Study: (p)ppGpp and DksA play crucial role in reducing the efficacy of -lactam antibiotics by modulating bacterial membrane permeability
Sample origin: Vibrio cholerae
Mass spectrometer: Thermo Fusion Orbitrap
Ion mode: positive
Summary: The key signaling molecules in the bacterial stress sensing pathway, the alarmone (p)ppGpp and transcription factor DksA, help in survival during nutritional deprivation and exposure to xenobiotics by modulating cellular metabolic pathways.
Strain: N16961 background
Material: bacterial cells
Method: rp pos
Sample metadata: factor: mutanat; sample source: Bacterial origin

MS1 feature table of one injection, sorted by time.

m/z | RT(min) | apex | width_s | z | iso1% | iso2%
431.2866 | 6.54 | 4.5e3 | 9 | - | - | -
179.1056 | 6.54 | 4.4e3 | 16 | - | - | -
136.0757 | 6.54 | 4.3e3 | 12 | - | - | -
199.0941 | 6.54 | 3.7e3 | 21 | - | - | -
360.2129 | 6.57 | 3.4e4 | 9 | - | - | -
333.2028 | 6.57 | 1.2e4 | 7 | - | - | -
389.1703 | 6.57 | 1.1e4 | 21 | - | - | -
489.2558 | 6.57 | 6.8e3 | 7 | - | - | -
125.0427 | 6.57 | 3.7e3 | 14 | - | - | -
349.1834 | 6.60 | 3.5e4 | 7 | - | - | -
344.2280 | 6.60 | 3.3e4 | 7 | - | - | -
521.7803 | 6.60 | 3.3e4 | 7 | - | - | -
501.0759 | 6.60 | 3.2e4 | 5 | - | - | -
327.2015 | 6.60 | 2.7e4 | 7 | - | - | -
514.2207 | 6.60 | 2.2e4 | 9 | - | - | -
343.1494 | 6.60 | 1.9e4 | 7 | 3 | 50 | -
165.0910 | 6.60 | 1.7e4 | 18 | - | - | -
253.2527 | 6.60 | 5.4e3 | 16 | - | - | -
76.0395 | 6.60 | 5.4e3 | 76 | - | - | -
211.2057 | 6.60 | 4.5e3 | 23 | - | - | -
460.2542 | 6.60 | 4.4e3 | 7 | - | - | -
527.3246 | 6.63 | 1.5e4 | 11 | 2 | 74 | -
109.0761 | 6.63 | 8.2e3 | 314 | - | - | -
351.8855 | 6.63 | 7.0e3 | 11 | - | - | -
205.1224 | 6.63 | 3.9e3 | 18 | - | - | -
193.1223 | 6.63 | 3.6e3 | 18 | - | - | -
490.7561 | 6.66 | 1.7e4 | 7 | - | - | -
677.8411 | 6.66 | 1.7e4 | 7 | 2 | 96 | -
595.8249 | 6.66 | 1.3e4 | 16 | - | - | -
129.0544 | 6.66 | 6.3e3 | 9 | - | - | -
214.0897 | 6.66 | 5.9e3 | 153 | - | - | -
213.1486 | 6.66 | 5.4e3 | 55 | - | - | -
162.9914 | 6.69 | 2.8e4 | 9 | - | - | -
631.3300 | 6.69 | 1.8e4 | 7 | - | - | -
388.8359 | 6.69 | 1.4e4 | 25 | - | - | -
387.2604 | 6.69 | 9.9e3 | 11 | - | - | -
171.1015 | 6.69 | 8.1e3 | 37 | - | - | -
70.9806 | 6.69 | 4.5e3 | 67 | - | - | -
313.2141 | 6.72 | 8.0e3 | 98 | - | - | -
175.1329 | 6.72 | 7.6e3 | 220 | - | - | -
341.2665 | 6.72 | 4.9e3 | 12 | - | - | -
82.9451 | 6.72 | 4.6e3 | 7 | - | - | -
117.1023 | 6.72 | 4.3e3 | 27 | - | - | -
328.2232 | 6.75 | 3.7e4 | 7 | - | - | -
392.1852 | 6.75 | 2.9e4 | 5 | - | - | -
493.1788 | 6.75 | 1.4e4 | 7 | - | - | -
416.8948 | 6.75 | 1.3e4 | 9 | - | - | -
336.1919 | 6.75 | 1.3e4 | 11 | - | - | -
364.1864 | 6.75 | 1.3e4 | 7 | - | - | -
596.3260 | 6.75 | 7.1e3 | 16 | - | - | -
149.9611 | 6.75 | 3.9e3 | 18 | - | - | -
159.1128 | 6.75 | 3.7e3 | 14 | - | - | -
288.1919 | 6.78 | 2.1e4 | 9 | - | - | -
503.2825 | 6.78 | 1.6e4 | 7 | - | - | -
165.0909 | 6.78 | 1.5e4 | 7 | - | - | -
486.2924 | 6.78 | 6.5e3 | 11 | - | - | -
116.1071 | 6.78 | 5.9e3 | 119 | - | - | -
257.1359 | 6.78 | 5.0e3 | 99 | - | - | -
177.0071 | 6.78 | 4.3e3 | 18 | - | - | -
263.2493 | 6.78 | 4.1e3 | 16 | - | - | -
105.0398 | 6.78 | 4.0e3 | 14 | - | - | -
255.1956 | 6.78 | 3.7e3 | 12 | - | - | -
615.3100 | 6.81 | 3.6e4 | 7 | 3 | 103 | -
621.8418 | 6.81 | 3.0e4 | 11 | 2 | 67 | -
394.2337 | 6.81 | 1.6e4 | 7 | - | - | -
591.5911 | 6.81 | 1.4e4 | 9 | 3 | 78 | -
143.0703 | 6.81 | 1.1e4 | 57 | - | - | -
453.5860 | 6.81 | 9.9e3 | 9 | - | - | -
619.3297 | 6.81 | 7.5e3 | 7 | - | - | -
263.1391 | 6.81 | 6.1e3 | 23 | - | - | -
173.0799 | 6.81 | 4.7e3 | 41 | - | - | -
348.2135 | 6.84 | 2.1e4 | 9 | 3 | 50 | -
448.9106 | 6.84 | 1.6e4 | 21 | - | - | -
167.1066 | 6.84 | 1.5e4 | 46 | - | - | -
302.2076 | 6.84 | 1.5e4 | 9 | - | - | -
171.0992 | 6.84 | 1.5e4 | 12 | - | - | -
401.2761 | 6.84 | 1.3e4 | 5 | - | - | -
256.2352 | 6.84 | 9.4e3 | 232 | - | - | -
225.1824 | 6.84 | 9.1e3 | 264 | - | - | -
523.7980 | 6.84 | 8.4e3 | 7 | - | - | -
675.3298 | 6.84 | 7.7e3 | 14 | - | - | -
187.0965 | 6.84 | 6.5e3 | 110 | - | - | -
167.0679 | 6.84 | 5.1e3 | 39 | - | - | -
159.0587 | 6.84 | 5.0e3 | 7 | - | - | -
308.8617 | 6.84 | 4.7e3 | 14 | - | - | -
335.8807 | 6.84 | 4.0e3 | 16 | - | - | -
165.0523 | 6.84 | 3.7e3 | 9 | - | - | -
450.5556 | 6.87 | 3.5e4 | 11 | 3 | 74 | -
514.3111 | 6.87 | 1.9e4 | 7 | - | - | -
377.2241 | 6.87 | 1.4e4 | 11 | - | - | -
587.3401 | 6.87 | 1.2e4 | 11 | - | - | -
183.1015 | 6.87 | 8.9e3 | 21 | - | - | -
235.2057 | 6.90 | 2.0e4 | 527 | - | - | -
165.0908 | 6.90 | 1.5e4 | 7 | - | - | -
141.0139 | 6.90 | 1.4e4 | 160 | - | - | -
125.0598 | 6.90 | 1.3e4 | 87 | - | - | -
147.0139 | 6.90 | 5.4e3 | 39 | - | - | -
116.0166 | 6.90 | 5.2e3 | 30 | - | - | -
209.0784 | 6.90 | 5.0e3 | 9 | - | - | -
165.1274 | 6.90 | 4.9e3 | 18 | - | - | -
249.1850 | 6.90 | 4.3e3 | 25 | - | - | -
93.0700 | 6.90 | 4.3e3 | 16 | - | - | -
299.0618 | 6.90 | 3.9e3 | 11 | - | - | -
328.2231 | 6.93 | 4.0e4 | 7 | - | - | -
448.5764 | 6.93 | 2.1e4 | 34 | - | - | -
528.3031 | 6.93 | 1.9e4 | 7 | - | - | -
123.0034 | 6.93 | 7.5e3 | 131 | - | - | -
235.1541 | 6.93 | 7.0e3 | 208 | - | - | -
600.8516 | 6.93 | 5.7e3 | 12 | - | - | -
346.1974 | 6.96 | 3.9e4 | 16 | 1 | 19 | -
139.0754 | 6.96 | 2.2e4 | 250 | - | - | -
540.2903 | 6.96 | 1.6e4 | 7 | - | - | -
173.0803 | 6.96 | 6.3e3 | 46 | - | - | -
195.1380 | 6.96 | 5.3e3 | 46 | - | - | -
397.5802 | 6.96 | 5.0e3 | 14 | - | - | -
388.2542 | 6.99 | 3.8e4 | 7 | - | - | -
393.2096 | 6.99 | 3.4e4 | 5 | - | - | -
371.2277 | 6.99 | 3.1e4 | 5 | - | - | -
238.0993 | 6.99 | 2.5e4 | 5 | - | - | -
488.2717 | 6.99 | 1.6e4 | 9 | - | - | -
345.2134 | 6.99 | 1.1e4 | 11 | - | - | -
519.2856 | 6.99 | 1.1e4 | 9 | - | - | -
416.2131 | 6.99 | 9.5e3 | 12 | - | - | -
195.0628 | 6.99 | 6.1e3 | 14 | - | - | -
206.0668 | 6.99 | 5.8e3 | 27 | - | - | -
79.0544 | 6.99 | 5.3e3 | 48 | - | - | -
151.1482 | 6.99 | 4.7e3 | 11 | - | - | -
82.9450 | 6.99 | 3.9e3 | 16 | - | - | -
742.3074 | 7.01 | 3.5e4 | 5 | - | - | -
127.0347 | 7.01 | 2.8e4 | 211 | - | - | -
360.1953 | 7.01 | 2.4e4 | 12 | - | - | -
438.5765 | 7.01 | 1.5e4 | 9 | 3 | 77 | -
531.2126 | 7.01 | 1.3e4 | 7 | 2 | 99 | -
135.0442 | 7.01 | 1.1e4 | 14 | - | - | -
478.1463 | 7.01 | 9.7e3 | 275 | - | - | -
501.2682 | 7.01 | 6.6e3 | 16 | - | - | -
211.1329 | 7.01 | 4.7e3 | 20 | - | - | -
243.1956 | 7.01 | 3.6e3 | 14 | - | - | -
394.1973 | 7.04 | 2.2e4 | 7 | - | - | -
424.1715 | 7.04 | 2.1e4 | 7 | - | - | -
401.2760 | 7.04 | 1.9e4 | 9 | - | - | -
443.2865 | 7.04 | 1.4e4 | 11 | - | - | -
205.0859 | 7.04 | 1.3e4 | 209 | - | - | -
620.8249 | 7.04 | 1.1e4 | 7 | - | - | -
91.0391 | 7.04 | 8.5e3 | 241 | - | - | -
449.2447 | 7.04 | 7.7e3 | 16 | - | - | -
259.2268 | 7.04 | 7.2e3 | 218 | - | - | -
185.0807 | 7.04 | 7.0e3 | 37 | - | - | -
129.0540 | 7.04 | 5.8e3 | 9 | - | - | -
225.1962 | 7.04 | 5.6e3 | 135 | - | - | -
242.2196 | 7.04 | 4.9e3 | 14 | - | - | -
153.0547 | 7.04 | 4.8e3 | 11 | - | - | -
205.1224 | 7.04 | 4.2e3 | 14 | - | - | -
165.9255 | 7.04 | 3.8e3 | 20 | - | - | -
502.2872 | 7.07 | 4.0e4 | 7 | - | - | -
809.9073 | 7.07 | 3.2e4 | 7 | - | - | -
127.0754 | 7.07 | 2.0e4 | 96 | - | - | -
601.3541 | 7.07 | 6.8e3 | 14 | - | - | -
229.1799 | 7.07 | 5.9e3 | 16 | - | - | -
469.0990 | 7.07 | 5.5e3 | 57 | - | - | -
195.0992 | 7.07 | 4.6e3 | 18 | - | - | -
563.2728 | 7.10 | 4.2e4 | 9 | 3 | 82 | -
209.1148 | 7.10 | 2.5e4 | 11 | - | - | -
400.9033 | 7.10 | 1.4e4 | 7 | - | - | -
461.2602 | 7.10 | 7.3e3 | 12 | - | - | -
197.1149 | 7.10 | 5.1e3 | 21 | - | - | -
481.5903 | 7.13 | 3.7e4 | 9 | 3 | 98 | -
543.3136 | 7.13 | 2.1e4 | 7 | - | - | -
343.7047 | 7.13 | 1.7e4 | 7 | - | - | -
342.2388 | 7.13 | 1.4e4 | 9 | - | - | -
430.2663 | 7.13 | 7.5e3 | 7 | - | - | -
130.0863 | 7.13 | 5.9e3 | 66 | - | - | -
670.3348 | 7.16 | 3.3e4 | 5 | - | - | -
412.2396 | 7.16 | 2.0e4 | 7 | 3 | 66 | -
515.2752 | 7.16 | 1.5e4 | 7 | - | - | -
305.2687 | 7.16 | 9.0e3 | 307 | - | - | -
609.3118 | 7.19 | 3.4e4 | 5 | 2 | 61 | -
372.2185 | 7.19 | 2.4e4 | 9 | - | - | -
644.3615 | 7.19 | 1.8e4 | 9 | - | - | -
647.3613 | 7.19 | 9.6e3 | 9 | - | - | -
141.0909 | 7.19 | 9.1e3 | 14 | - | - | -
475.2763 | 7.19 | 7.0e3 | 9 | - | - | -
541.3347 | 7.19 | 5.7e3 | 11 | - | - | -
501.2525 | 7.22 | 4.1e4 | 9 | 3 | 88 | -
428.7606 | 7.22 | 2.8e4 | 7 | - | - | -
592.8449 | 7.22 | 5.0e3 | 9 | - | - | -
508.2405 | 7.25 | 2.8e4 | 7 | - | - | -
536.7766 | 7.25 | 2.7e4 | 7 | 2 | 92 | -
583.3045 | 7.25 | 1.3e4 | 7 | - | - | -
395.5657 | 7.25 | 1.3e4 | 9 | - | - | -
174.1125 | 7.25 | 1.2e4 | 5 | - | - | -
128.1071 | 7.25 | 5.3e3 | 48 | - | - | -
166.0863 | 7.25 | 3.8e3 | 11 | - | - | -
415.2539 | 7.28 | 3.1e4 | 11 | - | - | -
279.1703 | 7.28 | 2.5e4 | 7 | - | - | -
549.2900 | 7.28 | 2.4e4 | 5 | - | - | -
454.9260 | 7.28 | 1.6e4 | 7 | - | - | -
571.9566 | 7.28 | 1.3e4 | 7 | 3 | 97 | -
244.0945 | 7.28 | 7.4e3 | 32 | - | - | -
552.9493 | 7.28 | 7.3e3 | 14 | - | - | -
